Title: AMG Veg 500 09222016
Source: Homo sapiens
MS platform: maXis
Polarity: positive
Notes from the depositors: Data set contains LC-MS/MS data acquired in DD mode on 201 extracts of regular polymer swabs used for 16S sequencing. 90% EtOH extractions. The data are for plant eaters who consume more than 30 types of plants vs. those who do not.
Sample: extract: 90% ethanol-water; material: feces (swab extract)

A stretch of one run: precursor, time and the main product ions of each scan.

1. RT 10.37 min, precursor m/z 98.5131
(77.999, 130);(86.006, 134);(86.941, 67);(87.006, 999)
(88.004, 137);(88.022, 149);(88.081, 182);(95.011, 156)
(96.010, 579);(97.011, 123)

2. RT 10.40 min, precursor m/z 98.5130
(74.935, 61);(81.014, 65);(86.007, 196);(87.006, 991)
(96.011, 999)

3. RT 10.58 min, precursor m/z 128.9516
(88.966, 174);(110.961, 91);(114.971, 873);(115.156, 122)
(118.939, 96);(124.966, 195);(128.952, 999)

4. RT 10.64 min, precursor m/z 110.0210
(86.006, 303);(87.006, 906);(87.084, 238);(95.010, 219)
(96.009, 999);(97.006, 131);(105.016, 238);(106.020, 229)

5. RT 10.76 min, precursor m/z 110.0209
(87.004, 661);(90.948, 93);(95.011, 276);(96.011, 999)
(97.013, 279);(99.010, 179);(99.948, 183);(106.014, 214)

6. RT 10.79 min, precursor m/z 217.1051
(84.950, 130);(92.906, 114);(95.085, 102);(113.957, 102)
(128.955, 99);(132.993, 77);(145.943, 65);(168.991, 83)
(169.939, 102);(175.973, 102);(178.964, 96);(180.896, 117)
(188.123, 37);(194.940, 102);(198.191, 83);(217.106, 999)

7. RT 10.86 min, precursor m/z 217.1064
(97.965, 91);(113.962, 110);(127.052, 71);(146.966, 91)
(149.014, 102);(149.962, 93);(151.940, 181);(152.972, 77)
(156.182, 80);(163.075, 49);(169.950, 91);(173.978, 80)
(175.976, 239);(176.986, 69);(181.984, 82);(188.997, 85)
(191.972, 93);(193.944, 30);(193.996, 85);(195.986, 107)
(200.962, 82);(202.141, 112);(211.016, 132);(212.940, 30)
(217.106, 999)

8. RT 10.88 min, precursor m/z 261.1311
(84.964, 132);(141.957, 116);(179.974, 116);(189.896, 145)
(193.011, 153);(207.890, 103);(224.948, 149);(225.884, 70)
(236.872, 91);(255.924, 54);(261.130, 999)

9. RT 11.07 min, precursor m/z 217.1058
(87.045, 207);(91.957, 135);(128.918, 149);(135.947, 158)
(158.967, 112);(169.952, 126);(187.918, 198);(188.132, 135)
(188.931, 149);(189.115, 166);(192.961, 95);(217.103, 999)

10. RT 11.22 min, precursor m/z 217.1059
(128.949, 327);(147.973, 142);(151.940, 125);(198.184, 73)
(210.938, 129);(217.103, 999)

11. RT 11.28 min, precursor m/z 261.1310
(111.969, 112);(158.072, 47);(168.929, 139);(219.148, 119)
(233.994, 139);(237.953, 91);(238.882, 51);(255.925, 125)
(261.132, 999)

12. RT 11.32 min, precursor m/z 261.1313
(84.965, 154);(86.955, 209);(95.086, 73);(138.986, 182)
(162.083, 132);(195.965, 100);(228.917, 168);(232.025, 50)
(261.133, 999)

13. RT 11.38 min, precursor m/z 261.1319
(86.061, 886);(166.978, 568);(202.104, 999);(209.881, 477)
(215.905, 727);(231.254, 749);(236.878, 613);(242.033, 772)
(242.850, 636);(255.919, 749);(259.113, 772)

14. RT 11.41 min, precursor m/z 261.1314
(124.088, 58);(135.119, 77);(176.108, 75);(200.202, 91)
(210.936, 73);(254.887, 93);(259.116, 117);(261.131, 999)

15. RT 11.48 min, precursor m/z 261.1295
(135.122, 106);(163.040, 168);(164.144, 227);(196.914, 99)
(208.894, 150);(211.947, 124);(229.955, 117);(258.835, 106)
(261.129, 999)

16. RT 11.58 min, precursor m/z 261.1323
(84.080, 76);(145.102, 138);(190.870, 79);(202.177, 102)
(205.162, 108);(233.971, 49);(261.132, 999)

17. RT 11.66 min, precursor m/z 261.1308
(129.055, 53);(198.179, 65);(231.898, 86);(259.113, 175)
(261.132, 999)

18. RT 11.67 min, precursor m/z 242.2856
(124.123, 91);(242.286, 999)

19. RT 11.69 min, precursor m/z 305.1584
(89.076, 76);(170.128, 121);(199.175, 63);(303.055, 55)
(303.142, 257);(303.318, 121);(305.158, 999)

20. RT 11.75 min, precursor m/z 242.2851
(85.101, 83);(91.997, 44);(135.119, 89);(205.120, 107)
(211.052, 78);(214.108, 57);(226.178, 52);(227.896, 102)
(242.289, 999)

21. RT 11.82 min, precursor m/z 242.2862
(85.101, 103);(163.149, 57);(205.195, 100);(242.289, 999)

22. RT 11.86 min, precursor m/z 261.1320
(83.089, 73);(87.048, 117);(192.069, 117);(211.884, 101)
(259.279, 79);(261.131, 999)

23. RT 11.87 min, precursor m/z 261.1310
(123.065, 56);(160.129, 102);(165.023, 54);(261.128, 999)

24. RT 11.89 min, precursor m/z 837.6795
(85.104, 9);(121.100, 8);(140.043, 9);(151.077, 8)
(190.071, 9);(248.182, 8);(248.928, 7);(268.299, 7)
(273.203, 8);(281.152, 7);(285.800, 8);(311.297, 94)
(311.832, 8);(312.299, 95);(313.299, 19);(314.275, 9)
(316.002, 9);(355.695, 14);(380.223, 7);(443.313, 13)
(450.448, 7);(539.909, 7);(553.408, 7);(575.075, 11)
(645.860, 7);(808.025, 12);(819.686, 9);(833.732, 33)
(834.170, 10);(834.438, 8);(834.733, 36);(835.512, 9)
(836.045, 11);(837.681, 999)

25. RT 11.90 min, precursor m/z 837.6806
(75.043, 7);(95.090, 16);(97.065, 6);(189.166, 9)
(210.095, 7);(227.206, 6);(248.144, 7);(283.272, 8)
(292.238, 6);(294.285, 6);(311.295, 74);(312.297, 56)
(356.238, 11);(390.248, 10);(393.758, 7);(429.309, 7)
(463.074, 7);(511.105, 11);(553.360, 11);(576.469, 7)
(593.533, 7);(596.464, 6);(615.461, 7);(632.473, 9)
(717.575, 7);(742.587, 9);(744.116, 6);(765.005, 7)
(826.954, 6);(833.648, 9);(833.727, 20);(834.731, 13)
(835.514, 6);(835.731, 6);(836.037, 16);(837.678, 999)

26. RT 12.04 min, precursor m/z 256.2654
(97.069, 107);(131.105, 70);(132.079, 88);(133.087, 81)
(159.122, 44);(167.138, 68);(186.175, 117);(219.208, 81)
(256.262, 999)

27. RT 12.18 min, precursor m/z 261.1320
(84.084, 114);(119.086, 100);(199.170, 71);(204.060, 50)
(259.090, 77);(261.132, 999)

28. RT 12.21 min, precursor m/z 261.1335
(230.993, 749);(236.890, 999)

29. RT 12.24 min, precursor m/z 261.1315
(126.030, 54);(141.095, 152);(155.067, 83);(188.858, 92)
(259.125, 77);(261.128, 999)

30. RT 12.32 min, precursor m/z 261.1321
(231.899, 135);(259.122, 154);(259.224, 51);(261.130, 999)

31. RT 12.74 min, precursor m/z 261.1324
(132.998, 153);(205.036, 95);(207.873, 75);(209.869, 72)
(209.895, 52);(215.932, 95);(218.009, 108);(226.885, 101)
(259.062, 52);(261.131, 999)

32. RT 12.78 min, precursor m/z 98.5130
(86.001, 168);(87.006, 690);(87.996, 183);(94.855, 42)
(96.009, 999);(96.041, 46);(97.010, 534)

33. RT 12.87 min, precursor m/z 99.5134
(87.005, 359);(88.003, 176);(88.025, 42);(89.004, 42)
(89.951, 63);(90.948, 46);(96.011, 999);(97.010, 513)
(98.008, 193)

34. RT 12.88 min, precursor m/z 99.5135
(78.001, 108);(87.005, 649);(88.005, 361);(89.003, 78)
(93.003, 67);(95.911, 48);(96.010, 999);(96.935, 48)
(97.010, 800);(97.032, 80);(97.084, 69)

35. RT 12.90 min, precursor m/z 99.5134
(87.006, 95);(88.006, 146);(96.010, 370);(97.009, 999)

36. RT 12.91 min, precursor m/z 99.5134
(87.005, 999);(87.031, 107);(88.002, 166);(88.030, 138)
(96.009, 680);(97.010, 392);(97.029, 250);(98.007, 191)
